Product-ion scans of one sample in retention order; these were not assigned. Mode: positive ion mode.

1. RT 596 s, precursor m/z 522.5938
522.593   999,
520.581   104,
328.354   93,
270.315   92,
268.301   73,
267.268   54,
300.330   36,
344.671   35,
244.261   31,
256.300   30,
284.335   28,
329.371   28,
350.378   26,
328.311   25

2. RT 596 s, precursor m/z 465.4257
465.425   999,
338.375   68,
356.386   63,
272.298   21,
340.400   18,
339.381   17,
463.457   16,
279.138   16,
156.177   14,
123.046   12,
242.288   12,
336.367   12,
144.138   11,
463.281   11

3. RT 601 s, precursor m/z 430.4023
430.404   999,
354.378   156,
336.363   139,
355.370   133,
300.312   97,
201.166   86,
135.120   84,
322.347   84,
119.089   77,
383.408   75,
397.383   72,
105.071   63,
171.124   63,
372.386   63

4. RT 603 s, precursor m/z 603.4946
603.496   999,
323.332   14,
435.307   11,
267.290   7,
354.373   6,
124.095   6,
601.537   6

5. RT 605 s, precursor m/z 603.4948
603.495   999,
323.330   10,
435.306   9,
267.266   6,
601.508   5

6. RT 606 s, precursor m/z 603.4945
603.492   999,
323.332   24,
601.556   16,
95.087   14,
105.070   12,
308.268   11,
208.072   11,
340.414   11,
223.204   10,
267.272   10,
190.048   10,
197.010   10,
312.336   9,
298.303   9

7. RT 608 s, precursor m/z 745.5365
433.306   999,
657.450   407,
434.309   244,
658.449   175,
335.217   127,
745.538   71,
492.321   68,
728.539   58,
435.310   56,
505.330   52,
317.207   51,
659.450   51,
247.131   40,
727.517   40

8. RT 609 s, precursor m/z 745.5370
433.307   999,
434.310   333,
657.446   220,
335.219   147,
492.320   134,
658.450   129,
505.327   98,
745.541   76,
727.529   64,
247.131   57,
435.312   49,
493.322   49,
728.531   45,
336.222   38

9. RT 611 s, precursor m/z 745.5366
433.305   999,
616.446   586,
617.438   320,
492.320   295,
505.325   277,
434.308   226,
745.537   155,
506.331   124,
685.441   115,
491.313   97,
335.221   95,
615.432   85,
435.311   79,
493.328   79

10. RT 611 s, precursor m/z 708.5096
551.327   999,
607.390   934,
495.265   915,
663.452   540,
552.331   376,
608.393   327,
496.267   281,
664.455   254,
439.201   173,
609.395   92,
553.334   79,
665.458   53,
440.207   50,
497.274   48

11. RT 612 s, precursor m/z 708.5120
551.327   999,
495.264   906,
607.390   802,
663.452   424,
552.331   354,
608.393   330,
496.269   276,
664.457   195,
439.203   177,
609.395   74,
553.334   73,
440.207   47,
665.460   47,
497.271   46

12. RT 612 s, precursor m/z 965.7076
877.616   999,
878.618   634,
789.528   526,
859.612   389,
965.710   372,
725.499   363,
653.475   298,
860.611   297,
790.523   258,
726.496   230,
335.221   219,
707.481   218,
947.701   217,
764.585   198

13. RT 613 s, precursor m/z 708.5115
551.330   999,
495.266   938,
607.389   799,
663.452   408,
552.332   322,
608.397   305,
496.268   261,
439.201   189,
664.461   187,
609.411   75,
497.268   48,
665.466   46,
440.207   33

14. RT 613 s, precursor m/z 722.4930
685.436   999,
495.266   594,
551.328   591,
607.390   418,
552.331   183,
608.396   178,
663.454   172,
496.265   146,
439.202   129,
664.457   90,
440.203   45,
497.274   41,
553.331   40,
685.354   34

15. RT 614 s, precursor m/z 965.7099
877.617   999,
878.625   638,
859.615   508,
725.495   414,
765.532   410,
335.220   406,
653.489   328,
789.533   327,
879.627   327,
764.601   306,
748.524   295,
965.707   270,
947.685   255,
317.203   244

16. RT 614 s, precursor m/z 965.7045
877.614   999,
965.709   589,
765.530   558,
878.624   530,
335.221   517,
748.520   443,
725.496   425,
836.615   361,
859.608   344,
653.478   336,
947.701   308,
635.465   279,
764.582   279,
737.501   261

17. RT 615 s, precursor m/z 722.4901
685.435   999,
495.264   399,
551.328   383,
607.391   297,
663.452   132,
552.332   131,
496.268   128,
608.396   124,
439.204   70,
664.456   62,
686.437   45,
553.336   31

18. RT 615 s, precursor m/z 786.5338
124.088   999,
551.329   145,
607.393   131,
125.086   114,
123.093   105,
495.267   104,
663.448   86,
608.397   55,
664.457   55,
184.072   54,
439.201   39,
496.282   35

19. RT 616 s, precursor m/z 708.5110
551.327   999,
495.265   915,
607.390   851,
663.452   538,
608.391   334,
552.331   321,
496.267   280,
664.457   246,
439.203   169,
609.398   83,
553.333   75,
665.459   62,
497.272   52,
440.205   47

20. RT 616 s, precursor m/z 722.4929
685.434   999,
495.263   203,
551.328   184,
607.390   126,
496.268   74,
552.332   62,
439.205   54,
608.391   53,
663.453   48,
686.444   46

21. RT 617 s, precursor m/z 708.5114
495.265   999,
551.328   977,
607.390   730,
663.454   414,
552.331   332,
608.393   288,
496.269   282,
439.202   195,
664.458   168,
553.333   70,
609.395   69,
440.207   53,
497.272   50,
665.463   37

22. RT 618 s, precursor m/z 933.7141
805.595   999,
806.596   570,
933.720   172,
525.351   139,
807.601   127,
526.360   74,
653.436   60,
207.101   55,
597.365   52,
693.468   45,
208.106   42,
711.475   42,
804.576   39,
503.373   38

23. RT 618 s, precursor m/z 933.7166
805.593   999,
806.599   624,
525.356   235,
933.717   159,
807.599   157,
526.358   71,
207.098   67,
711.482   59,
598.373   53,
599.510   51,
804.596   51,
597.377   46,
621.488   44,
654.444   44

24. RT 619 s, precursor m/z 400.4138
282.316   999,
344.349   531,
283.317   220,
345.348   150,
300.333   138,
301.333   120,
284.324   87,
285.331   78,
368.392   55,
311.296   53,
310.346   44,
398.215   44,
368.362   43,
273.334   42

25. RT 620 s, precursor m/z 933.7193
805.597   999,
806.597   491,
807.601   132,
207.098   96,
525.355   95,
933.718   93,
526.350   74,
503.377   45,
804.580   44,
599.511   39,
621.488   36,
747.517   35,
597.367   34,
335.214   33

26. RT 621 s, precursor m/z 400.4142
282.315   999,
344.354   423,
283.316   303,
284.332   194,
345.359   128,
300.324   124,
296.330   108,
314.336   83,
368.396   58,
239.091   55,
269.314   52,
345.317   48,
166.982   45,
133.083   43

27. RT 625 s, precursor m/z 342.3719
254.283   999,
340.389   594,
272.296   427,
282.310   236,
255.286   181,
198.219   170,
256.300   122,
128.143   97,
283.321   69,
300.323   65,
216.231   64,
226.249   59,
254.241   55,
142.163   51

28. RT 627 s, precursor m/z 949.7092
861.622   999,
949.713   710,
862.625   459,
931.706   340,
932.708   299,
637.474   183,
809.588   133,
820.617   109,
696.500   107,
849.618   107,
863.627   107,
780.595   107,
319.223   95,
669.480   91

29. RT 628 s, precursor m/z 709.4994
641.510   999,
642.512   500,
551.327   325,
495.263   238,
607.388   236,
663.450   175,
496.267   158,
552.330   155,
608.397   121,
300.323   115,
643.518   112,
664.456   85,
641.453   72,
237.154   37

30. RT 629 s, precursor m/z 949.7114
949.712   999,
820.620   794,
861.622   743,
931.701   490,
821.616   378,
837.626   350,
862.625   310,
696.493   265,
637.477   251,
838.625   234,
669.467   231,
319.224   218,
819.616   209,
709.500   184

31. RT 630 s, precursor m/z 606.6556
606.653   999,
296.336   68,
267.273   62,
352.394   46,
590.656   45,
328.359   44,
604.643   39,
323.328   37,
356.388   36,
323.195   32,
284.331   28,
282.315   27,
591.674   26,
300.328   20

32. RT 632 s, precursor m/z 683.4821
615.493   999,
616.495   374,
617.500   75,
337.276   62,
359.244   53,
616.433   49,
313.266   43,
303.220   40,
349.176   39,
356.386   38,
465.394   38,
422.245   34,
182.094   31,
282.272   30

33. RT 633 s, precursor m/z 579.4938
579.495   999,
300.325   160,
576.648   55,
268.299   41,
301.325   40,
324.368   31,
338.377   31,
282.311   27,
284.336   25,
328.356   22,
326.357   19,
270.325   17,
312.366   17,
577.635   15

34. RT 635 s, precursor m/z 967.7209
879.630   999,
880.639   689,
967.721   455,
725.493   377,
485.357   371,
795.573   280,
708.492   245,
707.490   232,
949.708   223,
726.505   197,
335.221   188,
861.621   183,
653.476   179,
712.489   176

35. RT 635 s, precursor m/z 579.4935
579.494   999,
300.324   217,
301.330   59,
296.329   42,
324.357   26,
577.651   25,
302.331   25,
284.342   22,
282.315   22,
576.650   22,
323.335   20,
270.313   20,
282.275   17,
254.278   17

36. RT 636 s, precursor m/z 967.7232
879.633   999,
967.723   589,
880.636   499,
725.493   363,
485.358   286,
335.221   231,
707.487   216,
949.717   210,
401.265   190,
573.378   174,
560.368   173,
796.580   173,
708.491   168,
353.155   163

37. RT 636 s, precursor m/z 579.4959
579.495   999,
300.325   422,
301.330   88,
326.372   48,
577.660   37,
324.358   34,
295.305   34,
576.646   34,
282.317   32,
356.387   32,
268.302   30,
270.319   30,
323.323   28,
325.362   27

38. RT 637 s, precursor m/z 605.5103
605.509   999,
267.266   46,
323.328   33,
338.371   28,
352.389   24,
296.329   24,
590.647   21,
356.387   20,
340.389   18,
328.356   18,
270.316   16,
603.455   15,
437.335   13,
268.276   13

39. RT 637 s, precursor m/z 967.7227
967.720   999,
879.636   763,
880.638   516,
600.401   506,
485.361   402,
613.408   354,
749.505   352,
641.442   343,
837.578   327,
489.284   319,
601.398   316,
449.254   308,
335.217   299,
766.609   287

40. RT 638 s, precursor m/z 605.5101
605.511   999,
352.396   30,
323.331   30,
267.265   25,
296.335   22,
603.440   20,
590.678   19,
415.488   19,
340.390   18,
282.318   14,
328.346   13,
590.607   13,
268.273   12,
466.427   11

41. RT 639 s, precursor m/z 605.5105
605.510   999,
328.362   94,
340.390   51,
323.334   48,
267.268   35,
603.418   34,
590.675   32,
352.378   30,
603.662   24,
324.339   22,
283.326   22,
356.380   22,
326.378   20,
109.108   20

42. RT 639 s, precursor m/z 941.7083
853.618   999,
765.535   551,
854.621   466,
835.609   377,
836.613   311,
855.622   295,
941.706   284,
629.471   265,
335.226   250,
701.499   228,
702.509   190,
713.491   188,
461.356   183,
766.528   183

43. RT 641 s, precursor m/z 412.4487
356.387   999,
410.434   401,
357.392   246,
338.378   100,
284.326   48,
358.396   35

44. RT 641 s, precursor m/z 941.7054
853.617   999,
854.621   577,
835.606   548,
765.527   486,
701.495   379,
941.714   294,
629.473   244,
766.526   243,
836.610   224,
335.218   223,
855.621   205,
713.506   188,
684.495   182,
461.359   173

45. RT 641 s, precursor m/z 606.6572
606.656   999,
352.396   88,
323.333   82,
604.664   58,
328.353   54,
284.333   52,
456.462   47,
267.268   39,
211.087   36,
340.390   33,
370.371   28,
95.089   26,
297.329   26,
285.323   25

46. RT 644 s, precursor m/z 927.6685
841.596   999,
927.673   980,
881.630   959,
333.203   737,
842.605   712,
801.574   679,
800.593   551,
802.574   496,
649.440   398,
882.630   397,
840.607   395,
843.606   358,
799.591   321,
247.130   304

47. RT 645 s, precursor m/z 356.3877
354.408   999,
356.387   104,
244.264   82,
338.378   69,
186.076   39,
170.194   34,
273.296   30

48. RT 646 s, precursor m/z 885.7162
797.626   999,
885.716   646,
461.358   498,
867.700   413,
798.626   363,
240.059   333,
449.286   310,
868.717   296,
629.472   229,
335.222   223,
745.605   195,
317.207   188,
573.478   181,
436.280   156

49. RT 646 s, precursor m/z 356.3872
354.407   999,
356.386   128,
310.351   78,
272.286   71,
268.297   53,
133.974   43,
338.349   43,
228.264   31,
136.986   30

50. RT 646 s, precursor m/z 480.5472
480.548   999,
356.387   310,
282.316   100,
357.387   77,
256.296   46,
478.529   40,
300.324   37,
286.308   34,
352.322   26,
338.381   22,
284.328   21,
329.360   21,
214.255   21,
217.033   20

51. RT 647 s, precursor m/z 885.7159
797.626   999,
461.362   789,
798.630   515,
867.707   494,
885.718   477,
335.216   386,
449.286   371,
868.705   349,
629.475   331,
377.261   302,
745.591   243,
240.063   241,
573.494   223,
799.625   215

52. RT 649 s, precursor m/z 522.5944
522.593   999,
268.298   125,
296.332   104,
520.575   60,
270.312   44,
271.322   44,
370.361   37,
256.272   34,
256.305   30,
338.381   29,
520.265   26,
507.577   25,
356.393   25,
174.994   25

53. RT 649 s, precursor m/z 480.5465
480.548   999,
356.390   338,
282.317   96,
357.390   79,
284.333   51,
340.389   34,
338.373   30,
228.262   27,
300.321   26,
341.374   26,
142.156   26,
146.084   23,
126.135   22,
226.250   22

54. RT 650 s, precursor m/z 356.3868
354.408   999,
310.347   248,
300.325   73,
301.322   56,
356.392   53,
226.258   48

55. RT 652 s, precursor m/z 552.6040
550.618   999,
552.601   744,
296.330   424,
267.266   265,
356.385   184,
297.329   109,
534.594   68,
550.524   61,
284.329   54,
340.393   54,
268.266   52,
270.310   48,
285.336   47,
357.393   47

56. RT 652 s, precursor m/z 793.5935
793.584   999,
195.102   277,
513.350   240,
599.488   148,
514.359   119,
197.108   91,
621.471   90,
144.102   77,
267.052   75,
282.272   63,
119.091   61,
195.004   61,
394.183   61,
791.517   59

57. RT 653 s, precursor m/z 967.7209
727.515   999,
965.705   577,
967.721   577,
839.605   558,
805.603   519,
728.510   475,
711.498   474,
710.514   375,
207.100   341,
840.619   330,
899.717   287,
806.593   268,
527.375   267,
821.587   262

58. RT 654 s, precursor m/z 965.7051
805.591   999,
806.602   821,
965.707   702,
711.481   639,
819.605   489,
839.605   440,
821.590   279,
712.479   277,
840.597   242,
525.357   239,
932.708   228,
727.508   204,
767.537   204,
207.100   185

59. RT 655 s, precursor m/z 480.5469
480.548   999,
356.390   355,
357.395   69,
338.375   49,
300.328   39,
282.312   37,
284.325   29,
283.319   28,
256.297   24,
310.350   23,
358.392   22,
100.116   22,
268.303   22,
328.349   21

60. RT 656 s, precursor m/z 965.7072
711.480   999,
805.592   598,
839.597   564,
965.711   389,
712.484   366,
806.598   362,
819.605   212,
807.616   202,
840.614   200,
803.612   181,
931.690   153,
699.479   146,
900.710   144,
820.608   140

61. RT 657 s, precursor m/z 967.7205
711.475   999,
839.597   543,
712.487   527,
967.718   450,
840.606   280,
965.708   223,
899.686   207,
821.605   180,
651.463   170,
807.613   170,
769.555   155,
805.591   148,
528.378   133,
841.624   132

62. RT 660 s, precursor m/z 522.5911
522.590   999,
268.302   90,
270.315   60,
520.566   57,
323.333   52,
296.331   40,
506.577   33,
284.330   32,
256.299   31,
338.379   31,
239.236   23,
133.974   21,
271.321   21,
212.234   21

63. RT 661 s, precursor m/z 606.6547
606.653   999,
328.358   107,
267.269   84,
296.334   72,
282.314   61,
323.329   57,
352.392   48,
604.633   42,
604.691   40,
590.663   37,
284.331   31,
338.373   31,
355.377   25,
340.391   24

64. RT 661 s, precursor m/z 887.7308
757.602   999,
758.605   581,
887.732   369,
756.622   213,
645.512   208,
573.485   179,
575.267   171,
501.386   170,
759.614   144,
501.358   139,
377.264   124,
646.509   124,
391.284   121,
797.624   113

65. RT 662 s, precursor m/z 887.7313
757.600   999,
758.601   354,
756.628   234,
885.547   229,
887.742   210,
501.385   175,
759.613   147,
447.339   127,
885.719   120,
573.489   110,
573.380   104,
869.730   102,
645.522   98,
207.097   97

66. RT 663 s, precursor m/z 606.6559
606.655   999,
323.333   86,
328.356   70,
267.270   59,
296.331   58,
352.394   50,
282.315   48,
590.657   45,
520.581   31,
338.369   27,
284.330   22,
352.358   22,
356.391   22,
604.625   20

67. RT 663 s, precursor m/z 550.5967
550.595   999,
296.331   346,
267.268   240,
356.388   184,
268.272   72,
338.373   70,
284.335   56,
548.576   56,
534.589   53,
285.335   39,
297.325   38,
535.599   37,
300.327   36,
284.300   35

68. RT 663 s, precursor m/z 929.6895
841.596   999,
929.684   644,
842.600   353,
335.218   279,
912.662   271,
911.691   263,
651.461   242,
483.349   189,
676.474   178,
843.611   178,
837.622   171,
633.443   162,
777.568   153,
617.450   148

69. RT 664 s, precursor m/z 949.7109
949.715   999,
861.620   636,
820.612   408,
862.639   390,
863.643   353,
931.697   327,
821.620   276,
819.598   246,
933.711   202,
637.481   194,
864.648   194,
809.596   192,
822.607   184,
781.581   175

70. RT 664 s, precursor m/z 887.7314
757.594   999,
758.603   483,
887.734   274,
885.556   231,
756.609   194,
501.353   151,
759.595   147,
645.509   130,
573.368   129,
885.705   119,
449.289   78,
687.555   75,
755.615   75,
746.587   74

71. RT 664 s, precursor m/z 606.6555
606.654   999,
267.267   87,
296.333   81,
328.355   65,
284.327   61,
352.393   57,
356.388   53,
604.667   41,
353.395   38,
323.337   35,
340.397   26,
282.312   24,
324.354   22,
205.038   22

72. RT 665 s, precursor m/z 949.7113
949.709   999,
861.618   799,
823.606   537,
863.623   517,
820.618   495,
319.225   491,
862.617   418,
709.500   402,
821.595   397,
931.699   325,
932.699   278,
822.639   252,
819.611   249,
585.383   220

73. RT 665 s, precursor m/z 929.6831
841.600   999,
929.689   570,
800.592   435,
842.595   387,
335.219   322,
651.461   307,
799.577   278,
911.650   274,
911.696   228,
912.682   221,
797.615   215,
689.477   199,
817.588   197,
652.465   184

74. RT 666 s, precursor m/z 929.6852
841.595   999,
911.670   501,
842.596   483,
929.689   468,
800.591   324,
633.449   310,
912.684   297,
799.584   259,
651.452   250,
335.216   248,
676.466   232,
797.593   222,
563.369   205,
317.208   190

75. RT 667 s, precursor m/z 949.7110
949.713   999,
820.619   524,
821.615   502,
821.576   331,
861.627   285,
637.485   280,
319.229   277,
819.631   250,
335.220   246,
711.507   237,
823.617   206,
819.588   196,
709.506   188,
525.377   170

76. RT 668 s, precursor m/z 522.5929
522.593   999,
323.336   77,
520.576   70,
270.309   60,
370.363   59,
296.331   49,
268.305   47,
268.283   39,
324.329   38,
207.215   28,
284.331   28,
168.144   25,
267.256   25,
228.277   24

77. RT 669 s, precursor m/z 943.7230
855.637   999,
856.631   653,
461.357   593,
943.722   508,
683.483   430,
701.492   410,
877.722   372,
377.269   367,
240.060   320,
391.282   318,
335.220   298,
505.274   266,
353.157   260,
505.351   248

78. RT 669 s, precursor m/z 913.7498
783.617   999,
781.595   619,
913.749   530,
782.644   487,
782.601   353,
671.524   282,
784.626   275,
658.514   244,
911.736   244,
599.507   224,
501.385   216,
461.360   165,
895.739   161,
629.472   159

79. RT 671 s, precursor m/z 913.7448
783.615   999,
784.617   683,
913.746   519,
782.631   420,
599.503   319,
781.592   316,
911.731   297,
781.631   244,
658.513   244,
671.515   214,
823.643   208,
785.632   181,
319.221   176,
449.284   161

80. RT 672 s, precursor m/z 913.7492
783.611   999,
913.742   587,
784.621   547,
782.633   300,
741.590   285,
785.612   273,
377.264   223,
671.519   213,
658.532   204,
449.282   194,
461.355   192,
629.453   191,
781.599   189,
771.623   185

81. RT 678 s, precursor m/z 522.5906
522.591   999,
296.331   81,
520.580   52,
356.383   38,
239.235   37,
270.314   33,
268.286   33,
244.256   29,
520.483   27,
160.164   25,
520.541   25,
284.335   24,
156.172   22,
277.120   22

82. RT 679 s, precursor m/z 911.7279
783.614   999,
821.626   641,
823.637   566,
911.736   565,
909.713   515,
893.716   506,
335.221   482,
784.605   462,
824.655   401,
822.632   391,
769.598   365,
891.707   332,
892.721   269,
742.609   267

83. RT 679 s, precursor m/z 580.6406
578.647   999,
300.324   920,
580.635   508,
301.328   245,
338.381   128,
284.327   120,
296.329   114,
562.622   102,
578.548   81,
268.297   74,
109.103   72,
296.306   62,
293.133   54,
270.328   53

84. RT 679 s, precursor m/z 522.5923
522.595   999,
520.572   116,
270.315   83,
282.316   72,
239.237   68,
268.304   48,
284.331   47,
272.294   40,
296.326   37,
506.564   37,
370.363   36,
191.002   34,
352.355   32,
350.403   31

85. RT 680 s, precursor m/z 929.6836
883.646   999,
803.585   704,
929.688   695,
843.619   678,
884.646   639,
842.634   412,
911.682   306,
841.633   300,
333.203   282,
804.585   259,
651.457   253,
844.627   249,
801.604   210,
859.645   210

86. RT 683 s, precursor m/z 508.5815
508.581   999,
356.387   135,
357.391   30,
284.333   24,
338.377   23,
256.301   18,
506.554   10,
257.296   7,
300.329   6

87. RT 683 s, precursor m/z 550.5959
550.595   999,
296.331   324,
267.269   241,
356.388   166,
272.291   81,
548.622   74,
297.333   61,
534.594   57,
284.334   56,
338.376   55,
268.276   49,
300.334   47,
340.389   40,
282.310   39

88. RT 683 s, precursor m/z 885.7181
757.592   999,
758.608   410,
759.608   202,
207.100   124,
885.726   99,
574.488   72,
756.593   70,
502.349   69,
377.159   69,
745.589   63,
688.566   61,
501.350   58,
519.367   58,
479.401   57

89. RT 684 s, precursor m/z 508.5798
508.579   999,
356.388   162,
357.391   36,
284.332   36,
256.299   29,
338.382   12,
506.564   10,
272.293   7,
257.300   6,
285.333   6

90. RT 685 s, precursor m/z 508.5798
508.579   999,
356.387   192,
357.389   36,
256.300   29,
338.377   26,
284.330   22,
339.380   8,
506.564   7,
282.310   7

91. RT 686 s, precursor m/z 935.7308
935.732   999,
847.648   981,
848.647   557,
917.716   469,
805.598   429,
933.718   368,
682.511   364,
487.374   287,
918.737   282,
335.219   272,
806.621   242,
849.662   227,
919.725   217,
485.366   202

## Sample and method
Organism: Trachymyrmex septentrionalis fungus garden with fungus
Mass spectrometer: maXis
Sample: method: C18 reverse phase, ESI positive, maXis Q-TOF; strain: JKS1884; material: fungus garden; extract: dichloromethane-methanol 2:1
Title: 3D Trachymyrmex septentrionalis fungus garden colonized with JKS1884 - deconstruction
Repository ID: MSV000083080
